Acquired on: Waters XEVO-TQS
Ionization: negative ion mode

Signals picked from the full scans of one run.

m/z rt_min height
498.823 7.25 2.4e6
217.283 7.25 2.3e6
120.994 7.25 2.1e6
216.450 7.25 2.0e6
116.833 7.25 2.0e6
241.034 7.25 1.8e6
240.586 7.25 1.8e6
164.722 7.29 4.6e6
97.177 7.29 3.9e6
96.921 7.29 3.5e6
194.684 7.29 3.3e6
194.876 7.29 3.1e6
96.985 7.29 3.0e6
97.241 7.29 3.0e6
194.555 7.29 2.9e6
217.091 7.29 2.8e6
96.793 7.29 2.8e6
96.857 7.29 2.7e6
96.601 7.29 2.6e6
97.049 7.29 2.5e6
96.473 7.29 2.2e6
116.576 7.29 1.8e6
164.914 7.33 6.1e6
164.658 7.33 4.9e6
97.113 7.33 4.4e6
96.665 7.33 3.9e6
165.298 7.33 3.4e6
194.748 7.33 3.2e6
195.132 7.33 3.1e6
195.068 7.33 2.7e6
241.098 7.33 2.0e6
265.297 7.33 1.8e6
165.170 7.38 5.0e6
216.771 7.38 2.8e6
196.860 7.38 2.5e6
119.265 7.38 2.3e6
166.002 7.38 1.9e6
165.426 7.38 1.9e6
127.845 7.38 1.8e6
116.640 7.38 1.7e6
254.606 7.42 2.0e6
264.785 7.42 1.8e6
117.025 7.42 1.8e6
121.058 7.47 3.1e6
216.835 7.47 2.7e6
120.866 7.51 2.6e6
141.225 7.51 2.0e6
128.229 7.51 1.9e6
264.657 7.51 1.7e6
237.065 7.55 1.9e6
164.529 7.60 3.8e6
217.155 7.60 3.3e6
165.362 7.60 2.5e6
286.615 7.60 1.9e6
250.701 7.60 1.7e6
165.042 7.64 6.5e6
164.593 7.64 4.2e6
116.897 7.64 1.9e6
169.011 7.64 1.9e6
451.198 7.64 1.7e6
165.234 7.69 5.7e6
154.926 7.69 3.0e6
114.912 7.69 1.7e6
164.978 7.73 5.7e6
217.027 7.73 3.4e6
209.024 7.73 2.1e6
292.889 7.77 1.8e6
478.275 7.82 2.6e6
287.127 7.86 2.0e6
116.769 7.86 1.8e6
194.619 7.91 2.3e6
150.573 7.91 1.7e6
216.707 7.95 3.1e6
136.808 7.95 2.2e6
224.645 7.95 2.0e6
216.963 7.99 3.1e6
196.924 7.99 2.9e6
225.093 7.99 2.0e6
137.064 7.99 2.0e6
225.029 7.99 1.9e6
118.689 8.04 2.3e6
210.753 8.04 2.1e6
168.947 8.04 1.9e6
208.960 8.08 3.3e6
224.837 8.13 2.0e6
211.009 8.13 1.8e6
154.862 8.17 3.5e6
197.052 8.17 2.9e6
286.999 8.17 1.7e6
196.860 8.21 3.3e6
292.889 8.21 1.9e6
179.767 8.21 1.7e6
208.832 8.26 2.0e6
154.478 8.34 1.7e6
172.852 8.39 6.2e6
224.965 8.39 2.5e6
209.088 8.39 2.1e6
251.021 8.39 1.8e6
256.590 8.39 1.7e6
119.009 8.43 4.1e6
196.668 8.43 3.5e6
232.647 8.43 3.1e6
232.967 8.43 2.7e6
196.796 8.43 2.7e6
232.391 8.43 2.0e6
173.108 8.48 6.3e6
287.063 8.48 2.3e6
240.906 8.48 1.8e6
195.004 8.52 3.6e6
194.940 8.52 3.3e6
232.775 8.52 2.5e6
232.455 8.52 2.0e6
173.300 8.56 3.5e6
154.734 8.56 3.1e6
232.839 8.56 3.1e6
155.246 8.56 1.9e6
172.660 8.61 5.5e6
95.320 8.61 3.7e6
117.089 8.61 2.5e6
208.768 8.61 2.5e6
174.837 8.61 1.8e6
197.180 8.65 3.3e6
232.711 8.65 3.3e6
286.615 8.65 2.5e6
288.471 8.65 2.0e6
155.310 8.65 1.7e6
94.616 8.70 4.3e6
155.118 8.70 2.7e6
233.096 8.70 2.5e6
286.935 8.70 1.8e6
155.054 8.74 3.6e6
292.697 8.74 2.3e6
172.980 8.78 5.6e6
172.596 8.78 4.2e6
172.532 8.78 4.1e6
194.684 8.78 4.1e6
154.670 8.78 3.5e6
194.491 8.78 3.5e6
172.404 8.78 3.4e6
286.871 8.78 3.2e6
232.519 8.78 2.8e6
128.037 8.78 2.0e6
116.961 8.78 1.8e6
293.145 8.78 1.8e6
173.044 8.83 6.0e6
172.788 8.83 5.4e6
173.236 8.83 4.2e6
154.990 8.83 3.5e6
292.761 8.83 2.4e6
292.633 8.83 2.3e6
251.085 8.83 2.1e6
173.172 8.87 6.0e6
95.128 8.87 6.0e6
117.153 8.87 2.2e6
175.157 8.87 2.2e6
196.540 8.87 1.9e6
197.052 8.92 2.8e6
264.977 8.92 2.8e6
172.468 8.96 5.3e6
195.196 8.96 2.6e6
209.024 8.96 2.6e6
194.748 9.00 3.5e6
194.812 9.00 3.3e6
196.988 9.00 3.2e6
232.583 9.00 2.8e6
293.209 9.00 2.5e6
233.224 9.00 2.3e6
286.423 9.00 2.2e6
313.950 9.00 1.7e6
196.732 9.05 3.1e6
286.487 9.05 2.6e6
154.606 9.05 2.2e6
117.025 9.05 2.1e6
209.088 9.05 1.9e6
293.017 9.05 1.7e6
155.182 9.09 3.2e6
154.798 9.09 2.8e6
286.551 9.09 2.1e6
233.031 9.14 3.3e6
194.876 9.14 3.1e6
154.542 9.14 2.7e6
208.896 9.14 2.7e6
195.068 9.14 2.5e6
208.640 9.14 1.8e6
210.881 9.14 1.8e6
172.916 9.18 5.6e6
172.724 9.18 5.5e6
197.244 9.18 2.2e6
116.576 9.18 1.8e6
292.953 9.18 1.7e6
194.427 9.22 2.4e6
233.160 9.27 2.7e6
286.807 9.27 2.5e6
232.903 9.31 3.2e6
208.576 9.31 2.2e6
197.116 9.31 2.2e6
95.256 9.35 4.9e6
119.201 9.35 3.4e6
94.744 9.40 6.4e6
208.704 9.40 2.3e6
94.872 9.44 7.7e6
94.808 9.44 6.4e6
95.192 9.44 5.3e6
94.552 9.44 4.7e6
286.679 9.44 2.7e6
95.000 9.49 7.8e6
95.064 9.49 6.7e6
94.680 9.49 6.1e6
286.999 9.49 2.0e6
94.936 9.53 5.7e6
94.488 9.53 2.5e6
118.817 9.62 2.2e6
265.361 9.62 1.8e6
119.073 9.66 3.3e6
119.137 9.66 2.9e6
118.625 9.66 2.5e6
284.374 9.71 2.6e6
76.561 9.71 1.8e6
118.945 9.75 2.8e6
265.169 9.75 2.4e6
118.881 9.79 2.9e6
118.753 9.79 2.7e6
77.201 9.79 2.0e6
77.137 9.84 3.2e6
264.721 9.84 2.6e6
267.025 9.84 2.5e6
265.297 9.84 2.2e6
76.625 9.84 2.1e6
264.657 9.84 1.8e6
76.753 9.88 2.7e6
76.817 9.88 2.6e6
76.945 9.88 2.2e6
76.881 9.93 2.1e6
241.226 9.93 1.8e6
498.631 9.97 2.6e6
284.310 9.97 1.7e6
135.783 10.01 2.0e6
77.009 10.06 2.1e6
114.656 10.06 2.0e6
227.270 10.06 1.9e6
367.019 10.10 1.7e6
268.754 10.10 1.7e6
265.105 10.19 2.4e6
114.976 10.19 2.3e6
76.689 10.19 1.9e6
421.944 10.19 1.7e6
264.913 10.23 3.1e6
77.073 10.23 2.1e6
255.758 10.28 3.7e6
118.497 10.28 2.0e6
267.218 10.28 1.7e6
283.926 10.32 2.2e6
151.725 10.32 1.7e6
451.710 10.36 2.0e6
498.247 10.36 1.9e6
451.774 10.36 1.7e6
449.597 10.41 3.4e6
479.299 10.41 2.6e6
451.646 10.41 2.4e6
240.906 10.41 2.4e6
283.798 10.41 2.2e6
256.398 10.45 2.5e6
422.072 10.45 1.7e6
283.606 10.50 4.0e6
265.041 10.50 3.1e6
266.641 10.50 2.1e6
154.990 10.50 2.1e6
478.275 10.54 5.1e6
284.246 10.54 2.3e6
266.897 10.54 2.3e6
266.833 10.54 2.0e6
241.034 10.54 1.9e6
256.526 10.58 2.5e6
283.990 10.58 2.2e6
367.340 10.58 2.0e6
267.089 10.58 1.8e6
255.566 10.63 4.6e6
256.078 10.63 3.0e6
283.926 10.63 2.5e6
59.402 10.63 2.4e6
283.734 10.63 2.2e6
115.040 10.63 1.9e6
255.502 10.67 7.6e6
477.891 10.67 4.9e6
264.977 10.67 3.0e6
498.951 10.72 2.3e6
311.326 10.72 2.1e6
137.000 10.72 2.0e6
196.732 10.72 1.8e6
276.756 10.76 1.8e6
283.670 10.80 2.8e6
76.945 10.80 1.8e6
498.759 10.85 2.5e6
256.590 10.85 2.0e6
168.691 10.85 1.8e6
254.606 10.89 4.1e6
477.763 10.89 3.6e6
118.625 10.89 1.8e6
498.311 10.89 1.7e6
479.491 10.89 1.7e6
478.659 10.94 4.0e6
498.375 10.94 3.0e6
92.952 10.94 2.5e6
479.235 10.94 2.3e6
151.725 10.94 2.2e6
269.074 10.94 2.1e6
93.272 10.94 1.7e6
479.107 10.98 2.4e6
264.785 10.98 2.4e6
94.872 11.02 1.9e6
269.202 11.02 1.8e6
477.635 11.07 2.1e6
499.015 11.07 1.8e6
284.502 11.07 1.7e6
478.083 11.11 5.4e6
141.225 11.11 3.4e6
451.518 11.11 3.0e6
478.915 11.11 2.1e6
451.070 11.20 3.1e6
138.024 11.20 2.6e6
267.282 11.33 2.8e6
478.851 11.33 2.2e6
136.168 11.33 2.1e6
168.883 11.33 1.8e6
477.955 11.37 6.1e6
478.467 11.37 4.7e6
479.619 11.37 1.9e6
266.961 11.42 2.6e6
478.339 11.46 5.3e6
227.142 11.46 2.2e6
169.075 11.46 1.7e6
151.533 11.46 1.7e6
232.583 11.51 2.2e6
499.143 11.51 1.9e6
451.390 11.55 3.3e6
498.823 11.55 2.2e6
267.025 11.55 2.1e6
173.044 11.55 2.1e6
269.010 11.55 1.8e6
136.040 11.55 1.7e6
451.454 11.59 3.0e6
632.412 11.59 2.2e6
119.073 11.59 1.9e6
325.217 11.59 1.8e6
267.154 11.68 2.8e6
136.104 11.68 2.1e6
241.034 11.68 1.9e6
499.207 11.68 1.8e6
152.045 11.73 3.1e6
226.822 11.73 1.7e6
118.817 11.81 1.7e6
478.723 11.86 3.2e6
268.946 11.86 2.3e6
172.724 11.86 1.7e6
135.911 11.90 2.6e6
255.758 11.90 2.4e6
498.311 11.90 2.1e6
146.923 11.95 2.1e6
266.769 11.95 1.7e6
218.115 11.99 1.8e6
151.917 12.03 2.2e6
118.945 12.03 2.0e6
216.578 12.08 9.1e6
478.531 12.08 3.9e6
216.450 12.12 4.7e6
450.878 12.12 4.0e6
451.198 12.12 3.3e6
169.075 12.12 2.4e6
137.064 12.12 2.3e6
92.631 12.12 1.8e6
266.641 12.12 1.7e6
216.514 12.17 6.3e6
152.237 12.17 2.2e6
92.952 12.17 1.8e6
156.847 12.17 1.8e6
284.438 12.21 2.5e6
499.079 12.21 2.2e6
92.759 12.21 1.8e6
175.093 12.25 2.0e6
201.022 12.25 1.8e6
118.689 12.25 1.8e6
136.040 12.30 2.5e6
168.627 12.30 2.2e6
216.771 12.34 1.5e7
216.963 12.34 1.3e7
216.707 12.34 1.1e7
59.402 12.34 1.9e6
135.847 12.34 1.9e6
200.958 12.34 1.7e6
114.912 12.38 2.2e6
168.563 12.38 1.9e6
283.862 12.38 1.9e6
117.089 12.38 1.8e6
265.041 12.38 1.7e6
123.683 12.43 1.7e6
216.835 12.47 1.2e7
152.173 12.47 2.9e6
174.901 12.47 2.0e6
217.155 12.52 1.4e7
216.642 12.52 1.1e7
